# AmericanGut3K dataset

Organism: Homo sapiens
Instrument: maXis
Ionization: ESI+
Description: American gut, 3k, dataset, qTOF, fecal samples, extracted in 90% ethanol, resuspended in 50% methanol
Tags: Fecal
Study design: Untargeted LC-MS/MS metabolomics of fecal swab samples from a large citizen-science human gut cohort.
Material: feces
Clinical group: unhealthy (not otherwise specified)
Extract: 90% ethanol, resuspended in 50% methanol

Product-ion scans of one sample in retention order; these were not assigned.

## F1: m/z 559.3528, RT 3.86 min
89.0588 8
125.0954 5
133.0850 7
177.1094 6
215.1276 100
216.1308 10
259.1532 12
303.1808 12
347.2061 8
523.3093 22
524.3160 8
541.3218 28
542.3272 6
559.3509 19

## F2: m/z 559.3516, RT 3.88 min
89.0592 10
133.0851 9
177.1115 8
197.1186 8
215.1279 100
216.1276 8
259.1529 10
303.1805 13
347.2035 8
523.3104 24
524.3149 6
541.3226 22
557.3054 11
559.3527 13

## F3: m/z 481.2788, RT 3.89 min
187.0716 9
187.1079 21
190.7810 10
253.1550 11
327.2023 13
367.1802 11
367.2317 11
409.2451 11
427.2429 17
435.2763 9
445.2584 17
463.2719 20
464.2894 17
481.2826 100

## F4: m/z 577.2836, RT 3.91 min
89.0614 6
133.0858 30
144.0755 6
166.0758 5
177.1129 6
188.1043 5
210.1119 8
221.1342 10
254.1409 5
265.1742 5
309.1717 4
397.7260 4
521.2946 4
577.2827 100

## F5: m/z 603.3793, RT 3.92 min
89.0600 4
125.0943 5
133.0871 10
197.1174 4
215.1275 100
216.1301 10
259.1525 14
303.1780 15
347.2072 7
391.2332 4
567.3407 14
585.3524 15
586.3551 6
603.3784 19

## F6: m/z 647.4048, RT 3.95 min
89.0606 13
133.0862 10
177.1104 4
197.1168 6
215.1273 100
216.1311 14
241.1439 4
259.1552 16
303.1815 13
347.2041 6
611.3635 9
629.3723 14
630.3829 4
647.4003 30

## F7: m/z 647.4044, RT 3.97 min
89.0586 8
133.0848 10
177.1112 4
215.1272 100
216.1331 11
221.1406 4
259.1546 11
303.1820 12
329.1954 4
347.2064 8
611.3674 14
629.3755 25
630.3746 5
647.4046 34

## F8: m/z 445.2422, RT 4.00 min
89.0637 8
128.0688 9
135.0708 8
151.0667 6
156.1056 7
159.0095 6
177.1152 11
200.1018 8
261.1315 7
428.2686 7
428.3174 36
429.3180 11
430.3322 27
445.2401 100

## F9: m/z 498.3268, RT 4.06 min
89.0591 17
124.0836 11
133.0838 22
172.1075 4
177.1100 15
199.1324 100
200.1364 20
210.1203 5
221.1374 6
243.1526 6
445.2638 4
463.2940 19
464.2906 9
498.3264 24

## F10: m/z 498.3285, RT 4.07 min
89.0584 4
133.0899 13
174.1341 4
177.1122 6
199.1324 100
200.1342 6
212.1296 6
218.1707 5
229.1384 8
310.6858 5
375.2267 5
419.2684 5
463.2905 12
498.3308 25

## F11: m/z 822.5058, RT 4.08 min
89.0615 5
133.0857 6
177.1167 4
197.1142 3
215.1287 52
216.1314 6
241.1429 3
259.1541 16
303.1805 13
391.2294 3
763.6857 4
787.4390 4
805.4869 7
822.5106 100

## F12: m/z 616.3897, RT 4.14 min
89.0563 15
133.0846 18
186.9670 10
229.1436 100
247.9360 11
273.1701 23
285.9511 11
287.9473 11
317.1918 14
477.9883 13
540.0078 14
581.3446 13
599.3547 27
616.3953 52

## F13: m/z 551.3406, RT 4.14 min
89.0634 7
95.0847 6
108.0797 6
199.1330 100
200.1282 8
221.1367 9
273.1654 6
276.1631 6
297.1443 6
537.3290 7
547.3199 6
548.2772 16
548.3155 32
549.3174 17

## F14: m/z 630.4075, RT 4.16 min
89.0570 8
133.0860 7
177.1171 12
199.1332 100
200.1346 21
203.1348 6
262.0863 8
265.1610 7
355.2258 6
571.2640 6
595.3727 19
612.3544 5
628.3364 6
630.4114 58

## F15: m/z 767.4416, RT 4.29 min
89.0596 4
157.0329 5
161.1169 4
167.1036 4
185.1243 5
199.1332 24
215.0831 5
598.9325 5
726.5526 5
763.4934 5
764.4522 5
764.4977 17
765.4128 8
767.4372 100

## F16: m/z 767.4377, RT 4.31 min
107.0765 9
133.0869 5
142.1013 6
166.1206 5
199.1308 29
204.1774 5
257.0576 5
427.7652 6
471.9113 6
742.5758 6
759.9833 6
761.2087 5
765.4272 6
767.4381 100

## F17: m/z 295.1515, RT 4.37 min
115.0529 6
123.0391 6
135.1129 6
153.1112 6
153.1269 10
161.0609 6
229.0379 5
235.1356 12
236.1180 6
265.2421 5
266.1243 5
279.2221 5
283.1118 6
295.1487 100

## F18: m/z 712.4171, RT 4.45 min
116.0490 3
143.1068 5
145.0221 3
221.1333 6
255.0857 4
311.0794 3
429.1168 3
431.6749 3
485.6870 4
595.3341 6
681.0599 3
696.5925 3
709.3740 3
712.4190 100

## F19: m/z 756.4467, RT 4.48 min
89.0600 7
133.0965 11
143.1012 12
171.1343 8
242.1470 8
249.0405 7
386.1013 10
429.1114 9
473.1585 7
515.0554 8
639.3635 17
740.7904 9
753.4272 10
756.4431 100

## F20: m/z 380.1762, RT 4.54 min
79.0532 54
111.0871 47
144.1008 59
146.0025 51
163.0809 47
196.1446 47
199.1359 51
206.0395 43
217.1262 61
256.2318 43
319.1516 69
344.2628 50
360.1878 60
362.2802 100

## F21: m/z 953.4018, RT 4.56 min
107.0835 8
193.0527 9
237.0785 15
238.0739 8
385.0860 13
429.1146 17
440.1366 9
473.1411 14
480.8459 9
590.2125 9
743.6578 9
843.7670 9
949.4381 35
953.4038 100

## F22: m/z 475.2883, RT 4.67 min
91.0499 9
133.0720 9
157.0885 8
188.1012 10
217.0233 9
255.1128 11
279.1730 11
309.1878 10
331.0090 9
412.7174 10
433.1607 12
473.2730 34
473.3403 10
475.2883 100

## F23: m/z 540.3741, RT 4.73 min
115.0754 16
117.0906 100
118.0685 10
118.0938 21
143.1062 20
175.1313 81
225.1836 22
233.1747 23
241.1816 16
291.2163 16
309.2333 11
507.3396 13
523.3543 10
523.7103 9

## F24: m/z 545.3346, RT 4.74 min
117.0882 10
133.0824 23
175.1356 7
176.1373 7
225.1842 16
233.1310 9
234.1726 6
237.1288 7
453.2330 7
493.9990 6
525.3539 8
542.2673 8
543.3130 8
545.3266 100

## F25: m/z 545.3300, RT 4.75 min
89.0597 13
117.0882 19
133.0884 9
199.1501 9
205.0962 9
225.1621 9
225.1807 21
235.2009 12
245.1509 15
295.2376 10
449.3397 10
535.6568 11
538.8179 12
545.3271 100

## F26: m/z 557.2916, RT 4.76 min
121.0668 8
152.0730 7
178.1280 9
199.1457 6
215.0791 8
216.1359 6
314.1637 7
383.0120 9
405.1868 6
459.0071 6
481.2945 7
522.3761 6
541.3642 7
557.2922 100

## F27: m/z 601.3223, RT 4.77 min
89.0576 13
133.0846 4
177.1145 5
203.0737 5
213.1606 5
221.1415 5
243.1472 5
256.9962 5
430.0931 5
480.3016 5
540.3312 5
548.0092 6
599.2788 14
601.3188 100

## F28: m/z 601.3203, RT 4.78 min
90.0639 4
129.0594 7
144.0827 4
155.0976 5
171.1202 4
206.9578 4
233.1443 5
245.1600 6
351.2148 5
437.1523 5
503.2939 5
527.2516 4
599.2698 23
601.3215 100

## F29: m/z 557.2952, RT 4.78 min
103.0380 6
107.0853 6
133.0860 11
175.1372 6
195.1243 6
385.1657 7
389.2202 15
429.2300 6
495.2253 7
537.0611 7
541.4113 6
555.2370 10
555.2744 12
557.2946 100

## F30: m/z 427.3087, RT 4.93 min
89.0592 4
171.1377 100
172.1399 11
409.2801 14
410.2844 5

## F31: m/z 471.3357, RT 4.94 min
89.0593 2
133.0855 3
171.1380 100
172.1416 9
177.1121 2
453.3063 18
454.3110 5
471.3355 3

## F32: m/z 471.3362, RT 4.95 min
89.0595 3
133.0854 4
171.1379 100
172.1414 11
453.3051 18
454.3099 5
471.3339 4

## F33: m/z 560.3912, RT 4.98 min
89.0593 5
133.0853 6
171.1379 100
172.1410 12
177.1119 3
541.3578 18
542.3619 5
558.3854 41
560.3892 2

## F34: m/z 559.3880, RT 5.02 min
89.0591 4
133.0853 5
171.1379 100
172.1417 13
177.1099 2
541.3593 18
542.3596 4
559.3881 10

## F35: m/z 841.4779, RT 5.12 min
133.0857 10
134.0739 6
136.0082 5
199.1306 12
200.1336 6
241.0862 6
357.2508 5
402.1260 6
808.3693 5
834.3526 6
837.4236 5
837.5520 9
838.5172 7
841.4727 100

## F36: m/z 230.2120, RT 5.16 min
85.1000 5
149.1334 6
154.9429 7
156.9745 6
162.0978 5
181.9528 5
184.2078 4
185.2092 7
202.2134 22
212.2155 9
230.2134 100

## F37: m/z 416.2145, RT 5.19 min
107.0847 2
119.0852 100
120.0882 11
129.0557 2
135.0801 22
281.1411 2
416.2181 4

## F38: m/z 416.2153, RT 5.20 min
119.0853 100
120.0885 11
129.0529 2
135.0802 14
416.2108 4

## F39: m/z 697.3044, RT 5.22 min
167.1056 8
173.0957 9
197.1330 9
255.1690 19
273.1296 9
357.1494 9
437.1897 11
485.1216 8
577.2629 14
589.0065 8
637.2869 24
695.4137 19
695.4567 9
697.3088 100

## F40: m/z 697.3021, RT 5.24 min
133.0868 11
145.1059 17
169.0960 12
197.1348 10
281.1906 13
517.2416 11
518.2458 12
577.2627 18
578.2723 15
637.2850 36
663.4459 11
695.2966 16
695.4213 21
697.3085 100

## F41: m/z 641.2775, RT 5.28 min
131.0820 4
145.1044 4
199.1501 15
200.1567 4
253.2160 9
257.1890 4
259.1628 5
462.2287 5
521.2366 8
579.2688 6
581.2569 13
638.2889 6
639.2999 30
641.2798 100

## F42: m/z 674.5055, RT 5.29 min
89.0592 48
117.0875 52
171.1333 24
175.1276 33
233.1781 22
291.2219 31
303.0577 21
340.8447 22
358.1478 32
438.7455 22
495.2497 26
657.4814 37
658.4897 33
674.4955 100

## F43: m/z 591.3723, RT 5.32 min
213.1649 9
219.1333 11
275.2010 9
301.1442 12
328.7039 9
333.1732 9
333.2100 9
339.2477 13
342.2457 10
387.2297 11
475.2193 8
545.3629 19
589.3585 63
591.3697 100

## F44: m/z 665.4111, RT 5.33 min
177.1094 7
233.1665 8
279.2449 7
323.2650 8
335.1718 9
357.1483 51
507.2750 7
639.4123 9
654.3531 7
661.4166 12
662.3807 12
662.4122 16
663.4229 32
665.4050 100

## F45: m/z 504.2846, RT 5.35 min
83.0865 25
135.0786 39
187.1475 31
227.0896 27
249.1825 31
321.2185 39
389.1969 37
405.1763 26
428.2234 37
457.2702 100
501.2938 38
502.2931 33
502.3188 34
504.2872 61

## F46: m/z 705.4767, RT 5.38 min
161.1304 6
171.1473 7
175.1494 8
201.1653 5
225.1613 5
229.1941 5
247.1672 12
289.2196 5
301.2201 5
339.2669 13
357.2780 100
358.2812 32
359.2870 5
375.2938 7

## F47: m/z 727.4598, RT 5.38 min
199.1417 8
215.1779 5
323.2562 6
357.2787 7
415.2809 100
416.2858 23
417.2963 6
433.2921 21
605.3005 6
703.2903 9
721.3212 9
723.3126 4
724.4242 14
725.3400 18

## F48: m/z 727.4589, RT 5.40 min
269.2123 7
285.1837 6
357.2791 13
359.2834 8
413.2662 9
415.2795 100
416.2857 25
433.2927 28
434.2969 7
667.3025 8
723.4041 11
724.4086 25
725.3267 23
725.4174 7

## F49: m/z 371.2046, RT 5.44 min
83.0849 2
92.0557 2
97.9159 2
104.0535 2
173.1352 2
174.8513 3
205.0739 2
231.0923 2
241.1941 2
247.2015 2
337.2531 2
346.2109 2
355.2610 5
371.2034 100

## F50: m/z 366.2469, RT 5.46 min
91.0516 13
171.0121 11
171.0983 7
171.1381 100
172.1409 10
197.0562 7
199.1715 6
217.1407 6
259.0068 7
323.1059 6
327.1962 19
345.2139 35
349.2614 6
364.3635 6

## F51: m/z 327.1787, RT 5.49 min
81.0727 9
85.1003 8
91.0519 6
171.0111 15
173.1144 7
199.0533 10
209.0673 7
231.0635 10
242.1615 9
309.1986 7
314.6871 10
325.1605 11
325.2015 9
327.1779 100

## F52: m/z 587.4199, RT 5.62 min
89.0592 5
133.0858 6
177.1124 2
199.1694 100
200.1727 12
569.3903 22
570.3942 7
587.4197 21

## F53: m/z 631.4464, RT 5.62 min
89.0596 6
133.0855 7
177.1114 3
199.1694 100
200.1730 13
613.4166 13
614.4191 5
631.4471 18

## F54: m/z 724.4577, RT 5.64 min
199.1697 2
551.3078 3
724.4544 100

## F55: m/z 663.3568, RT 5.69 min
89.0584 17
227.2015 19
285.2202 17
287.1980 13
427.2436 12
487.2639 11
523.2493 10
547.2753 12
585.3205 19
586.3201 13
587.2885 10
607.3094 33
661.3938 11
663.3514 100

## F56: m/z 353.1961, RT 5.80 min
95.0858 12
131.0775 7
141.0896 8
151.1491 13
163.1466 11
195.1205 22
196.1298 10
217.2004 7
271.1954 8
291.1918 11
293.1705 15
331.2705 9
351.2159 37
353.1917 100

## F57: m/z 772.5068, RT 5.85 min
89.0605 11
117.0921 45
171.1374 100
172.1408 11
175.1338 32
215.1275 67
216.1312 21
233.1706 12
259.1568 11
281.2493 18
523.3879 12
769.3472 13
769.3833 16
772.5074 97

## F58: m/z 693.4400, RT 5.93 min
89.0578 7
131.0891 3
133.0881 3
175.1572 3
232.1340 4
457.2543 4
477.2265 4
513.2840 4
635.3311 4
637.3183 4
689.4393 5
690.4490 25
691.4574 18
693.4397 100

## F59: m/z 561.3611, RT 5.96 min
102.0642 5
133.0854 6
193.1180 6
210.1141 7
213.1836 5
214.1873 6
217.1205 5
232.1367 6
267.1657 4
551.3364 4
558.3657 16
559.3315 7
559.3778 15
561.3600 100

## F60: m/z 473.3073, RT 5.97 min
135.1148 5
145.1134 7
147.1085 6
185.0012 6
211.1249 6
254.1405 8
277.2090 7
391.3371 6
428.3875 6
449.1977 5
470.3103 9
471.2767 8
471.3398 12
473.3084 100

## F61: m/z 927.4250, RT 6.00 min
255.2403 9
305.2356 13
377.9301 9
565.3177 13
625.3378 12
807.3718 10
826.5549 11
865.4206 25
868.4110 12
869.4023 11
923.5451 12
924.5628 14
925.4368 100
927.4270 94

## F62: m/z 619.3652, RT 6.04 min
245.9375 19
247.9336 19
289.9426 13
331.9540 17
393.9704 17
413.9792 14
415.9723 11
455.9898 13
475.9904 19
477.9923 12
540.0057 53
558.0136 11
577.1412 17
619.3671 100

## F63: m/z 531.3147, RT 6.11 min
87.0479 8
89.0590 13
121.0642 8
124.0780 6
133.0858 14
144.0769 8
155.0986 8
177.1124 7
209.1145 7
528.3198 7
529.3383 18
529.5576 9
529.7972 6
531.3143 100

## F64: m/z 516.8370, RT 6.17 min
89.0594 24
102.0679 5
121.0641 9
124.0829 4
133.0840 21
146.0926 5
165.0896 3
177.1138 13
221.1391 4
227.2000 100
228.2047 11
291.2346 4
508.3171 7
516.8379 5

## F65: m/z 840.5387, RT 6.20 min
227.2012 3
228.2030 2
639.3582 2
836.5860 2
837.5024 2
837.5891 2
838.0062 2
838.5121 1
840.5392 100

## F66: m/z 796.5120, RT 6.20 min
227.2004 2
228.2028 1
595.3295 2
792.5581 2
793.4756 4
793.9787 3
794.4825 2
796.5123 100

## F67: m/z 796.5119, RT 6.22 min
227.2004 2
228.2045 2
595.3289 3
792.5586 2
793.5595 1
796.5119 100

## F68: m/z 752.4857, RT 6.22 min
227.2001 2
228.2039 1
551.3049 2
749.4507 1
752.4858 100

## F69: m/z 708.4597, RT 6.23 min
507.2780 3
708.4593 100

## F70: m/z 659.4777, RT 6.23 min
89.0594 6
133.0858 6
177.1112 3
227.2006 100
228.2042 15
463.2528 2
641.4488 11
642.4510 4
659.4778 19

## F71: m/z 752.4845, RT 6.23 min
227.2011 2
551.3027 3
752.4854 100

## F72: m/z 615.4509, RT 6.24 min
89.0595 5
133.0856 5
177.1124 2
227.2011 100
228.2041 16
419.2249 2
597.4218 11
598.4260 5
615.4510 14

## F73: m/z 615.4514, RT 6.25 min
89.0599 4
133.0859 5
177.1120 3
227.2009 100
228.2040 16
597.4209 16
598.4253 6
615.4514 18

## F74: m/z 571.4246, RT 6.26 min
89.0594 4
133.0855 4
227.2008 100
228.2042 16
553.3959 15
554.3980 5
571.4248 10

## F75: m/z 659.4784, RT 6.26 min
89.0593 5
133.0859 5
177.1122 2
227.2008 100
228.2041 17
463.2518 2
597.4210 3
641.4473 10
642.4498 3
659.4778 17

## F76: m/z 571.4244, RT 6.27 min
89.0594 4
133.0860 4
227.2010 100
228.2043 16
553.3950 16
554.3989 5
571.4252 10

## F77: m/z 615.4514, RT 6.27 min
89.0597 4
133.0859 5
177.1117 2
227.2009 100
228.2040 19
553.3967 2
597.4215 12
598.4222 4
615.4514 13

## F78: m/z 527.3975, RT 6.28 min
89.0593 3
133.0854 4
227.2007 100
228.2041 16
509.3693 17
510.3716 5
527.3998 6

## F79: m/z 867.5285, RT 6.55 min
133.0870 3
147.0791 2
171.1198 2
227.1992 7
228.2031 8
242.2877 3
590.8533 3
807.4155 4
863.5338 8
863.5791 8
864.5362 10
865.0115 3
865.5369 15
867.5318 100

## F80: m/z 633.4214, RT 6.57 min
87.0450 3
89.0592 7
117.0707 3
133.0822 7
232.1329 4
241.2192 3
257.2279 3
261.2224 3
630.4214 10
630.4702 4
631.3883 16
631.4450 9
631.8989 7
633.4196 100

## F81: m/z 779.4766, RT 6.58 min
227.2009 8
228.2032 4
229.2085 1
315.1872 1
325.2722 1
333.2080 1
579.2900 1
601.3755 1
775.4932 5
776.4829 7
776.5316 5
777.4116 1
777.4962 7
779.4777 100

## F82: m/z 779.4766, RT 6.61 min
89.0588 2
131.0690 4
227.2001 10
228.2030 6
421.2834 2
579.2943 3
723.4415 2
775.4739 5
775.5265 7
776.4781 9
776.5269 4
777.4394 7
777.4868 8
779.4785 100

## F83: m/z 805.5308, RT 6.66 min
133.0865 3
175.1467 2
177.1108 3
227.2002 3
307.2634 2
507.2708 2
569.3484 2
751.3887 3
801.4719 2
801.5724 4
802.4803 2
802.5297 3
803.5103 2
805.5291 100

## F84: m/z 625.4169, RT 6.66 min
227.2011 47
228.2049 7
243.9418 3
245.9370 7
247.9285 4
287.9487 5
325.2741 3
351.9659 4
393.9702 4
413.9807 3
475.9945 5
540.0077 7
622.0286 100
623.0323 25

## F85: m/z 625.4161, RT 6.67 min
227.2014 40
228.2045 4
246.9206 3
247.9314 4
267.9407 3
274.9351 4
331.9551 4
393.9697 4
475.9928 3
477.9878 5
540.0074 10
558.0139 4
622.0292 100
623.0316 29

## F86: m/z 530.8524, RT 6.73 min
89.0587 11
133.0839 5
177.1130 2
211.2150 3
255.2320 100
256.2390 10
257.2355 3
315.2140 3
457.2767 9
522.3389 6
522.8424 5
528.3217 4
529.2971 58
530.8583 10

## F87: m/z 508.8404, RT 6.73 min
89.0591 11
133.0849 11
175.0968 3
177.1143 8
188.1030 4
227.2004 80
228.2032 9
229.2049 4
255.2322 100
256.2357 22
465.3400 3
500.8314 4
507.2938 8
508.8419 4

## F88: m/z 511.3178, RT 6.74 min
89.0581 3
133.0861 6
177.1118 5
227.2007 61
228.2047 10
255.2325 52
256.2337 7
465.3398 3
500.3274 4
500.8243 4
508.3017 2
508.8425 4
509.3431 2
511.3180 100

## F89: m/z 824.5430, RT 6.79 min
255.2321 3
256.2358 2
595.3301 2
820.5919 2
824.5436 100

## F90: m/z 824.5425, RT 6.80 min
255.2326 2
256.2352 2
595.3292 2
820.5886 2
824.5433 100

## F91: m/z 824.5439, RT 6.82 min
255.2318 3
256.2352 2
595.3334 2
820.5959 2
824.5440 100
